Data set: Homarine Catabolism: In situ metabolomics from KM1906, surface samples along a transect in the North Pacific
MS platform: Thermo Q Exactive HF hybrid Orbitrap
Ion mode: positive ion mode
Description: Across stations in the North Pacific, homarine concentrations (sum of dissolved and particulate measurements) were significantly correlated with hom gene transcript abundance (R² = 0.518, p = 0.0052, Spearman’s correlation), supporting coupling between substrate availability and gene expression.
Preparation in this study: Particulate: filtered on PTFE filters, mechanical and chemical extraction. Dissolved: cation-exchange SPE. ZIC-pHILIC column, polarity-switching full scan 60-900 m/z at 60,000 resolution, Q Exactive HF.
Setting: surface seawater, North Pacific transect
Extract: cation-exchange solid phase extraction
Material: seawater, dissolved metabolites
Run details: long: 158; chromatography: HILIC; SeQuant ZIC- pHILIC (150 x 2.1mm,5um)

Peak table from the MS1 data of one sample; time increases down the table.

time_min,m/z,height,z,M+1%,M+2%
10.29,398.913,1.6e4,-,-,-
10.29,367.072,1.5e4,-,-,-
10.31,159.077,3.7e4,-,-,-
10.31,151.112,1.7e4,-,-,-
10.31,222.950,1.7e4,-,-,-
10.31,158.081,1.6e4,-,-,-
10.32,141.955,5.6e4,-,-,-
10.32,160.982,2.3e4,-,-,-
10.32,174.994,2.1e4,-,-,-
10.32,314.147,1.6e4,-,-,-
10.34,318.939,2.7e4,-,-,-
10.34,396.395,2.2e4,-,-,-
10.34,360.324,1.9e4,-,-,-
10.34,284.295,1.7e4,-,-,-
10.34,209.013,1.7e4,-,-,-
10.34,288.290,1.5e4,-,-,-
10.35,322.867,2.1e4,-,-,-
10.35,357.099,1.9e4,-,-,-
10.35,146.092,1.7e4,-,-,-
10.35,392.960,1.7e4,-,-,-
10.35,136.062,1.6e4,-,-,-
10.37,113.060,1.8e4,-,-,-
10.37,163.937,1.7e4,-,-,-
10.40,134.081,4.6e4,-,-,-
10.40,120.066,3.4e4,-,-,-
10.40,200.968,2.7e4,-,-,-
10.40,358.877,2.4e4,-,-,-
10.40,473.898,2.0e4,-,-,-
10.40,304.900,1.7e4,-,-,-
10.41,294.952,9.4e4,-,-,-
10.41,438.830,2.9e4,-,-,-
10.41,210.076,1.9e4,-,-,-
10.41,153.077,1.8e4,-,-,-
10.41,300.977,1.8e4,-,-,-
10.41,147.040,1.7e4,-,-,-
10.41,125.096,1.7e4,-,-,-
10.43,456.883,1.7e4,-,-,-
10.45,97.017,7.8e4,-,-,-
10.45,267.002,6.3e4,-,-,-
10.45,245.021,4.8e4,-,-,-
10.45,183.161,3.9e4,-,-,-
10.45,223.038,3.5e4,-,-,-
10.45,256.059,2.2e4,-,-,-
10.45,278.995,2.0e4,-,-,-
10.45,416.374,1.9e4,-,-,-
10.45,354.939,1.7e4,-,-,-
10.45,157.170,1.7e4,-,-,-
10.46,208.022,3.2e4,-,-,-
10.46,171.102,1.9e4,-,-,-
10.46,118.998,1.8e4,-,-,-
10.46,476.891,1.6e4,-,-,-
10.48,240.065,2.8e4,-,-,-
10.48,107.061,1.6e4,-,-,-
10.49,203.103,2.9e4,-,-,-
10.51,395.920,3.0e4,-,-,-
10.51,274.894,2.1e4,-,-,-
10.51,574.853,2.0e4,-,-,-
10.51,234.134,2.0e4,-,-,-
10.51,366.109,1.7e4,-,-,-
10.51,211.097,1.6e4,-,-,-
10.51,252.046,1.6e4,-,-,-
10.52,173.129,2.3e4,-,-,-
10.52,210.930,1.7e4,-,-,-
10.52,374.853,1.7e4,-,-,-
10.52,254.004,1.7e4,-,-,-
10.52,480.862,1.7e4,-,-,-
10.52,319.930,1.6e4,-,-,-
10.54,155.118,1.9e4,-,-,-
10.55,390.964,1.8e4,-,-,-
10.55,452.881,1.5e4,-,-,-
10.57,335.978,4.4e4,-,-,-
10.57,375.887,2.0e4,-,-,-
10.57,212.165,2.0e4,-,-,-
10.57,140.107,1.7e4,-,-,-
10.57,102.067,1.5e4,-,-,-
10.59,176.092,4.8e4,-,-,-
10.59,316.955,1.9e4,-,-,-
10.59,106.051,1.6e4,-,-,-
10.59,436.343,1.5e4,-,-,-
10.60,178.123,2.5e4,-,-,-
10.60,139.112,1.9e4,-,-,-
10.60,102.055,1.8e4,-,-,-
10.60,164.981,1.7e4,-,-,-
10.62,84.081,1.6e4,-,-,-
10.63,250.129,2.2e4,-,-,-
10.63,422.870,1.8e4,-,-,-
10.63,417.847,1.6e4,-,-,-
10.65,124.039,3.0e4,-,-,-
10.65,185.054,1.7e4,-,-,-
10.65,116.127,1.6e4,-,-,-
10.66,93.045,2.2e4,-,-,-
10.68,124.100,2.0e4,-,-,-
10.68,360.181,2.0e4,-,-,-
10.69,257.153,1.5e4,-,-,-
10.71,115.076,1.8e4,-,-,-
10.71,155.043,1.7e4,-,-,-
10.71,106.053,1.6e4,-,-,-
10.73,214.003,4.7e4,-,-,-
10.73,252.144,3.5e4,-,-,-
10.73,206.103,1.6e4,-,-,-
